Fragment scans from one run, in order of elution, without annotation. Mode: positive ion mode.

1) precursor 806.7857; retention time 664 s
645.254	100
383.995	66
646.195	42
545.140	34
385.000	19
546.171	13
647.199	11
266.005	9
402.018	5
385.988	4

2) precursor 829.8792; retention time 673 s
784.331	100
785.330	44
262.003	17
243.989	15
541.096	14
245.080	4

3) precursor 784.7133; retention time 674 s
261.988	100
244.047	69
654.315	33
263.023	29
523.196	27
782.536	18
540.976	16
441.017	16
623.195	16
542.091	16
233.992	14
767.344	13
765.519	11
361.928	11

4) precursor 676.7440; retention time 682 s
563.203	100
349.999	61
564.205	30
463.048	23
335.946	23
380.101	13
351.003	9
449.068	8
367.961	8
364.018	8
231.962	7
235.978	6
217.947	5
396.139	5

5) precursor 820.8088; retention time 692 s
659.250	100
397.984	43
660.255	25
559.168	17
383.976	11
398.954	10
545.159	8
661.286	6
560.092	4

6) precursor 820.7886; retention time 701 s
803.563	100
659.174	99
660.193	79
487.086	78
539.299	77
801.337	76
541.153	51
397.959	46
737.372	45
420.992	44
659.392	43
804.660	40
761.382	36
623.395	35

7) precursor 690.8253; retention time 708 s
577.227	100
350.032	63
364.007	34
578.209	27
463.076	19
350.998	12
477.149	10
365.018	7
232.016	7
368.012	5
464.056	5
579.255	5
478.102	4

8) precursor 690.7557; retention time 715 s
577.224	100
350.026	58
364.051	32
463.076	23
578.225	23
351.028	14
232.026	9
477.141	9
365.041	7
464.037	6
579.199	5

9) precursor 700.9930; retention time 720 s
682.600	100
683.546	39
664.703	11
665.576	8
684.519	8

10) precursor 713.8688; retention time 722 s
668.320	100
669.281	44
667.949	11
667.365	9
209.965	8
630.146	6
696.427	5
555.238	4

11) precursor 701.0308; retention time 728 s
682.587	100
683.598	47
684.625	16
664.605	16
665.588	11
282.166	6
647.440	4

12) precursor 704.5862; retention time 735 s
364.049	100
591.261	89
477.120	28
592.214	25
365.020	22
232.020	13
382.039	8
593.257	6
478.122	6
250.040	4

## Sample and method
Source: Fungi
Mass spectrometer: amaZon X
Preparation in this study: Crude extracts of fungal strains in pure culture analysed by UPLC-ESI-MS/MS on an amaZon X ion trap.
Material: crude extract of pure fungal culture
Method: UPLC-ESI-MS/MS, amaZon X
Setting: root endosphere isolate
Project: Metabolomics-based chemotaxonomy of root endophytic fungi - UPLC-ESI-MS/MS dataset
